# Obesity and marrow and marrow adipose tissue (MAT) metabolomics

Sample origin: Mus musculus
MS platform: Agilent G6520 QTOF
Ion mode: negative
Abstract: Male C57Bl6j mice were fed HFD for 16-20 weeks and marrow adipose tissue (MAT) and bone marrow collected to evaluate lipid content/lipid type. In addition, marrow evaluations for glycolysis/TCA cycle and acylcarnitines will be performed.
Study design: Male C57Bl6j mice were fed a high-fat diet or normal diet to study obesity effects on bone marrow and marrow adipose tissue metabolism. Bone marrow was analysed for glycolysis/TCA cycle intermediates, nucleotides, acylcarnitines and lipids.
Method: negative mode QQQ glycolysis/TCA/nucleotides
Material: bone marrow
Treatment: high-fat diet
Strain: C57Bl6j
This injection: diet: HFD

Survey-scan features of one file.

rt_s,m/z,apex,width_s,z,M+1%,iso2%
617,233.034,1.3e3,14,-,-,-
617,349.044,1.3e3,12,-,-,-
618,230.970,1.5e3,25,-,-,-
618,349.040,1.3e3,11,-,-,-
618,632.724,1.3e3,13,-,-,-
619,108.021,3.7e3,23,-,-,-
619,256.238,3.0e3,509,-,-,-
619,255.013,2.4e3,17,-,-,-
619,210.984,2.2e3,19,-,-,-
619,112.989,2.2e3,17,-,-,-
619,213.001,1.8e3,19,-,-,-
619,836.686,1.2e3,12,-,-,-
620,87.009,3.5e3,16,-,-,-
620,682.726,1.4e3,7,-,-,-
620,234.984,1.3e3,13,-,-,-
621,288.904,2.0e3,11,-,-,-
621,264.928,1.7e3,33,-,-,-
621,326.041,1.7e3,9,-,-,-
621,460.803,1.6e3,19,-,-,-
622,468.854,1.3e3,10,-,-,-
622,312.962,1.2e3,8,-,-,-
622,876.677,1.2e3,48,-,-,-
622,550.789,1.2e3,14,-,-,-
624,664.760,1.5e3,15,-,-,-
624,786.690,1.2e3,7,-,-,-
624,402.883,1.2e3,13,-,-,-
626,528.739,2.2e3,55,-,-,-
626,224.935,1.6e3,57,-,-,-
626,712.754,1.1e3,16,-,-,-
627,362.897,1.1e3,40,-,-,-
627,578.738,1.1e3,9,-,-,-
628,452.814,2.6e3,137,-,-,-
628,468.860,1.4e3,15,-,-,-
628,530.736,1.3e3,68,-,-,-
629,540.833,1.6e3,19,-,-,-
629,674.700,1.3e3,12,-,-,-
630,304.036,2.4e3,18,-,-,-
630,614.745,2.1e3,84,-,-,-
630,616.741,2.0e3,53,-,-,-
630,778.704,1.2e3,12,-,-,-
630,892.650,1.2e3,11,-,-,-
632,846.635,1.5e3,47,-,-,-
633,998.610,1.4e3,48,-,-,-
634,308.101,3.2e3,15,-,-,-
634,588.698,1.2e3,26,-,-,-
634,652.791,1.1e3,24,-,-,-
634,162.961,2.3e3,89,-,-,-
634,770.706,1.2e3,46,-,-,-
634,692.671,1.2e3,20,-,-,-
635,526.745,2.0e3,89,-,-,-
636,528.740,2.7e3,53,-,-,-
636,664.745,1.9e3,46,-,-,-
637,574.752,2.8e3,64,-,-,-
637,364.814,2.6e3,137,-,-,-
637,670.762,1.6e3,45,-,-,-
637,268.926,1.4e3,43,-,-,-
637,1048.604,1.4e3,39,-,-,-
637,776.723,1.3e3,49,-,-,-
637,844.647,1.2e3,16,-,-,-
637,322.885,1.1e3,8,-,-,-
638,722.703,1.9e3,46,-,-,-
638,788.675,1.7e3,58,-,-,-
638,828.671,1.3e3,53,-,-,-
639,200.890,3.4e3,126,-,-,-
639,730.708,2.0e3,44,-,-,-
639,816.710,1.7e3,49,-,-,-
639,578.729,1.2e3,32,-,-,-
639,522.726,1.1e3,53,-,-,-
640,410.823,4.2e3,154,-,-,-
640,404.808,2.7e3,133,-,-,-
640,263.056,1.1e3,9,-,-,-
640,780.673,1.1e3,14,-,-,-
641,834.684,2.1e3,43,-,-,-
641,198.967,1.5e3,19,-,-,-
641,500.821,1.1e3,40,-,-,-
641,712.738,1.1e3,17,-,-,-
641,884.659,1.1e3,27,-,-,-
642,470.779,3.1e3,136,-,-,-
642,412.820,3.0e3,135,-,-,-
642,510.774,2.4e3,142,-,-,-
642,634.707,1.9e3,59,-,-,-
642,131.046,1.3e3,58,-,-,-
643,728.719,2.6e3,53,-,-,-
643,182.924,1.9e3,112,-,-,-
643,546.826,1.9e3,34,-,-,-
643,322.887,1.1e3,36,-,-,-
644,306.855,3.4e3,126,-,-,-
644,558.776,1.7e3,14,-,-,-
645,558.780,1.9e3,35,-,-,-
645,566.761,1.7e3,37,-,-,-
645,320.892,1.4e3,8,-,-,-
645,264.927,1.4e3,32,-,-,-
646,238.886,5.1e3,132,-,-,-
646,248.896,3.2e3,117,-,-,-
646,346.849,2.9e3,149,-,-,-
646,518.783,2.8e3,86,-,-,-
646,195.053,2.2e3,20,-,-,-
646,824.721,1.4e3,44,-,-,-
646,570.734,1.2e3,65,-,-,-
647,247.035,1.9e3,18,-,-,-
647,720.709,1.9e3,30,-,-,-
648,540.829,1.4e3,28,-,-,-
649,260.847,1.5e3,78,-,-,-
649,626.709,1.2e3,22,-,-,-
650,836.672,1.9e3,48,-,-,-
651,738.678,1.3e3,62,-,-,-
651,778.693,1.2e3,37,-,-,-
651,892.646,1.1e3,33,-,-,-
652,468.783,3.0e3,149,-,-,-
652,296.846,1.9e3,94,-,-,-
652,632.712,1.5e3,35,-,-,-
652,464.765,1.1e3,62,-,-,-
652,468.859,1.1e3,22,-,-,-
653,402.811,2.6e3,93,-,-,-
653,508.778,2.5e3,62,-,-,-
653,253.218,2.0e3,337,-,-,-
654,586.699,1.9e3,66,-,-,-
654,786.681,1.3e3,56,-,-,-
654,198.965,1.1e3,22,-,-,-
654,370.890,1.1e3,33,-,-,-
655,624.749,1.7e3,23,-,-,-
655,588.701,1.1e3,9,-,-,-
656,122.968,5.0e3,116,-,-,-
656,392.931,1.5e3,8,-,-,-
656,227.203,1.3e3,122,-,-,-
656,516.853,1.1e3,9,-,-,-
658,298.842,2.0e3,110,-,-,-
658,316.809,1.5e3,75,-,-,-
658,472.770,1.2e3,24,-,-,-
658,636.700,1.1e3,32,-,-,-
659,207.070,2.6e3,249,-,-,-
659,568.736,2.1e3,124,-,-,-
659,247.038,1.8e3,19,-,-,-
659,720.704,1.7e3,10,-,-,-
659,512.769,1.2e3,55,-,-,-
659,672.723,1.1e3,13,-,-,-
660,584.705,1.5e3,50,-,-,-
662,180.927,4.5e3,136,-,-,-
663,258.849,4.5e3,100,-,-,-
663,240.883,3.6e3,107,-,-,-
663,283.070,2.8e3,18,-,-,-
663,362.818,2.7e3,151,-,-,-
663,232.926,1.6e3,55,-,-,-
663,520.736,1.2e3,18,-,-,-
664,470.783,2.4e3,19,-,-,-
664,154.946,1.5e3,86,-,-,-
665,578.721,1.2e3,11,-,-,-
666,150.887,1.1e3,103,-,-,-
669,172.959,2.4e3,91,-,-,-
669,422.774,2.1e3,96,-,-,-
669,480.734,1.5e3,89,-,-,-
669,632.710,1.4e3,16,-,-,-
671,460.802,1.2e3,7,-,-,-
672,256.853,4.6e3,113,-,-,-
672,478.736,1.5e3,73,-,-,-
672,572.751,1.2e3,25,-,-,-
672,198.965,1.2e3,19,-,-,-
672,572.122,1.1e3,8,-,-,-
673,328.980,1.5e3,26,-,-,-
673,250.837,1.4e3,89,-,-,-
674,352.946,1.6e3,13,-,-,-
677,324.096,2.6e3,20,-,-,-
677,518.784,1.3e3,5,-,-,-
677,586.708,1.2e3,16,-,-,-
679,298.846,1.5e3,13,-,-,-
680,152.884,1.2e3,52,-,-,-
681,412.818,1.5e3,22,-,-,-
683,304.933,2.1e3,13,-,-,-
683,164.986,1.3e3,7,-,-,-
684,279.234,3.0e3,491,-,-,-
684,402.822,1.5e3,22,-,-,-
684,288.895,1.3e3,9,-,-,-
685,673.238,1.4e3,21,1,46,-
685,320.830,1.1e3,14,-,-,-
686,246.975,4.7e3,13,-,-,-
686,420.777,2.0e3,111,-,-,-
686,314.813,1.6e3,73,-,-,-
687,302.865,1.4e3,16,-,-,-
688,671.469,1.1e3,13,-,-,-
689,124.014,4.7e3,29,1,15,-
689,516.796,1.2e3,5,-,-,-
689,320.896,1.2e3,16,-,-,-
691,250.993,1.8e3,12,-,-,-
691,478.746,1.2e3,6,-,-,-
692,246.971,4.8e3,16,-,-,-
692,228.994,1.3e3,25,-,-,-
693,357.033,3.2e3,15,1,17,-
693,958.527,2.6e3,13,2,83,-
693,271.005,2.4e3,25,-,-,-
693,304.927,2.1e3,16,-,-,-
693,247.041,2.0e3,44,-,-,-
693,310.880,1.3e3,20,-,-,-
693,326.910,1.2e3,18,-,-,-
694,957.518,1.3e3,13,-,-,-
695,344.867,1.8e3,17,-,-,-
696,286.905,2.3e3,15,-,-,-
696,420.787,1.5e3,22,-,-,-
696,426.798,1.4e3,17,-,-,-
696,336.054,1.3e3,12,-,-,-
696,113.026,1.2e3,21,-,-,-
